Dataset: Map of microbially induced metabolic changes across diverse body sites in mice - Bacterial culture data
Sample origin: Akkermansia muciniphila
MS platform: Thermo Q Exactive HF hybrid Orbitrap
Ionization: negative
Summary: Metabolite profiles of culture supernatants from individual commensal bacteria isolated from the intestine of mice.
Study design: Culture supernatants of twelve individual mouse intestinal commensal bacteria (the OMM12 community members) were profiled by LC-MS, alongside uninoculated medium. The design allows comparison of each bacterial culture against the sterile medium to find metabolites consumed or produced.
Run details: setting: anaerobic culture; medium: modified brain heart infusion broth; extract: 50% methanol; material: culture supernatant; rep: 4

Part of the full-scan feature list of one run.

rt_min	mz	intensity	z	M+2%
3.64	85.999	9.2e4	-	-
3.68	315.118	2.4e5	1	-
3.68	130.087	2.0e5	1	-
3.68	173.092	1.2e5	1	-
3.69	199.072	1.3e6	1	1
3.69	94.004	8.1e4	-	-
3.72	151.025	1.2e6	1	-
3.72	176.874	8.8e4	-	-
3.73	225.914	9.2e4	1	-
3.78	222.810	7.6e4	-	-
3.81	57.975	7.5e5	-	-
3.82	218.816	2.7e5	-	-
3.82	187.941	1.2e5	-	-
3.84	137.035	6.4e5	1	-
3.86	93.045	1.1e5	-	-
3.87	116.071	6.8e4	-	-
3.89	239.076	9.6e4	-	-
3.91	241.822	4.4e5	1	63
3.91	135.970	2.2e5	-	-
3.91	210.087	1.1e5	1	-
3.93	157.900	1.4e6	1	4
3.93	287.835	1.1e6	1	17
3.93	199.880	8.7e5	1	8
3.93	158.900	1.6e5	1	3
3.93	200.880	1.0e5	-	-
3.93	206.854	9.9e4	-	-
3.94	57.975	1.9e6	1	7
3.94	264.828	9.6e5	1	37
3.94	178.880	6.8e5	1	44
3.94	186.903	1.1e5	-	-
3.94	229.860	1.1e5	-	-
3.94	149.045	8.8e4	1	-
3.94	285.839	6.7e4	-	-
3.96	188.056	2.1e5	1	-
3.97	192.033	1.5e5	1	4
3.98	265.147	6.9e4	1	-
4.04	197.807	5.7e5	1	49
4.04	195.810	4.5e5	1	-
4.04	183.933	2.9e5	1	2
4.06	216.050	2.1e5	1	-
4.06	207.076	1.0e5	1	-
4.07	164.071	1.1e5	1	-
4.08	220.813	2.6e5	-	-
4.08	158.900	7.5e4	-	-
4.08	75.008	7.2e4	-	-
4.08	222.810	7.0e4	-	-
4.11	119.976	2.5e5	-	-
4.12	241.082	1.3e5	1	-
4.13	126.904	5.5e5	-	-
4.13	247.809	1.3e5	-	-
4.13	354.202	7.5e4	1	-
4.15	115.003	2.0e5	1	-
4.15	222.076	1.6e5	1	-
4.16	241.822	4.2e5	1	63
4.18	160.061	9.1e4	1	-
4.19	57.975	1.7e6	-	-
4.19	89.024	1.5e6	-	-
4.21	211.071	1.2e5	1	-
4.22	185.056	5.4e5	1	1
4.23	206.854	8.9e4	-	-
4.24	157.900	1.4e6	1	4
4.24	287.835	1.1e6	1	17
4.24	264.828	9.6e5	1	32
4.24	199.880	5.6e5	1	8
4.24	158.900	1.7e5	1	9
4.24	229.860	9.6e4	-	-
4.24	241.860	7.1e4	-	-
4.24	87.008	7.0e4	-	-
4.24	285.839	6.8e4	-	-
4.25	57.975	2.2e6	1	6
4.25	178.880	8.9e5	1	44
4.25	59.013	1.3e5	-	-
4.25	186.903	1.1e5	-	-
4.25	340.186	1.1e5	1	-
4.25	313.868	6.9e4	-	-
4.25	155.906	6.7e4	-	-
4.26	179.055	2.4e6	1	1
4.26	225.061	6.3e5	1	-
4.26	71.014	3.0e5	-	-
4.26	161.045	3.0e5	1	-
4.26	113.024	2.7e5	1	-
4.26	143.034	2.3e5	-	-
4.26	119.034	9.4e4	-	-
4.29	215.032	6.1e5	1	32
4.29	269.087	1.8e5	1	-
4.29	188.948	7.8e4	-	-
4.30	134.894	7.4e5	-	-
4.30	264.071	4.1e5	1	2
4.30	101.024	2.1e5	1	-
4.30	135.894	8.6e4	-	-
4.30	131.034	7.0e4	-	-
4.31	89.024	1.7e6	1	1
4.31	136.891	2.3e5	-	-
4.31	171.946	1.2e5	-	-
4.31	118.924	9.1e4	-	-
4.32	116.928	8.4e5	-	-
4.32	309.118	1.5e5	1	-
4.32	116.920	1.1e5	-	-
4.33	129.055	1.6e6	1	1
4.33	243.967	1.9e5	-	-
4.33	302.065	1.2e5	1	27
4.33	197.042	1.0e5	1	-
4.35	312.094	1.1e6	1	-
4.35	351.104	1.0e5	1	-
4.36	134.047	1.5e5	1	-
4.36	117.928	9.4e4	-	-
4.37	119.976	3.8e5	-	-
4.38	229.082	6.7e5	1	1
4.41	84.990	9.6e4	-	-
4.43	192.033	2.5e5	1	3
4.44	135.031	1.7e6	1	-
4.47	326.171	3.1e5	1	-
4.48	194.102	9.0e4	-	-
4.49	242.122	7.5e4	-	-
4.53	157.011	6.9e4	-	-
4.55	155.873	1.2e5	-	-
4.55	84.990	9.7e4	-	-
4.55	185.949	8.6e4	1	-
4.55	170.056	7.8e4	1	-
4.58	291.097	8.0e4	1	-
4.61	241.118	2.6e6	1	1
4.61	99.925	4.0e5	-	-
4.61	326.134	1.2e5	1	-
4.61	309.105	1.0e5	1	-
4.62	304.114	1.2e5	1	-
4.65	220.813	2.2e5	-	-
4.65	244.849	7.6e4	-	-
4.65	246.846	7.3e4	-	-
4.67	197.807	9.2e5	1	47
4.67	195.810	7.3e5	1	-
4.67	201.801	8.5e4	-	-
4.69	128.061	9.5e4	-	-
4.70	61.988	3.1e6	-	-
4.70	91.003	4.3e5	-	-
4.71	227.103	4.2e6	1	1
4.71	290.098	3.7e5	1	-
4.71	455.213	3.5e5	1	-
4.71	327.027	1.7e5	1	-
4.71	312.119	1.6e5	1	-
4.71	378.127	1.5e5	1	-
4.71	312.080	8.4e4	1	-
4.71	292.870	6.8e4	-	-
4.72	356.145	6.5e5	1	-
4.73	128.035	3.3e7	1	1
4.73	129.038	1.8e6	1	-
4.73	84.009	8.5e5	1	-
4.73	257.077	7.9e5	1	1
4.73	279.058	7.5e5	1	2
4.73	290.873	2.3e5	-	-
4.73	105.989	1.6e5	-	-
4.73	135.970	1.4e5	-	-
4.73	119.976	9.7e4	-	-
4.73	295.032	9.1e4	1	-
4.73	165.019	6.8e4	-	-
4.74	308.097	7.1e5	1	2
4.74	227.959	6.9e5	1	2
4.74	196.022	6.7e5	1	-
4.74	231.931	4.7e5	1	-
4.74	115.003	2.8e5	-	-
4.74	150.017	2.1e5	-	-
4.74	413.140	1.4e5	1	9
4.74	471.265	1.1e5	1	-
4.74	268.962	1.1e5	1	-
4.74	213.051	1.0e5	1	-
4.74	273.964	9.1e4	-	-
4.74	282.978	8.4e4	1	-
4.74	357.001	8.4e4	1	9
4.74	277.082	7.2e4	1	-
4.77	213.012	3.3e5	1	-
4.77	288.875	2.3e5	-	-
4.78	134.047	2.6e6	1	-
4.78	185.993	1.1e5	-	-
4.78	235.032	7.9e4	1	-
4.84	110.975	1.0e5	-	-
4.87	146.965	1.6e5	-	-
4.87	347.093	8.6e4	1	-
4.88	220.813	1.5e5	-	-
4.89	218.816	1.6e5	-	-
4.92	215.066	3.5e5	1	-
4.94	115.040	1.7e6	1	1
4.94	171.040	1.5e5	1	-
4.94	183.027	1.1e5	1	-
4.98	188.056	2.6e5	1	-
4.99	146.045	4.3e5	1	-
5.00	267.072	1.1e6	1	1
5.00	312.155	1.7e5	1	-
5.02	257.818	6.8e4	-	-
5.03	257.077	1.7e5	1	-
5.05	290.113	1.2e5	1	-
5.08	298.139	1.1e5	1	-
5.09	200.067	8.1e4	-	-
5.15	275.102	7.7e5	1	1
5.15	167.836	6.8e4	-	-
5.18	494.260	3.7e5	1	2
5.18	134.865	9.6e4	-	-
5.20	259.074	1.7e6	1	4
5.20	134.864	1.4e5	-	-
5.22	327.062	1.0e5	1	-
5.27	331.107	8.2e4	-	-
5.28	242.077	2.4e5	1	-
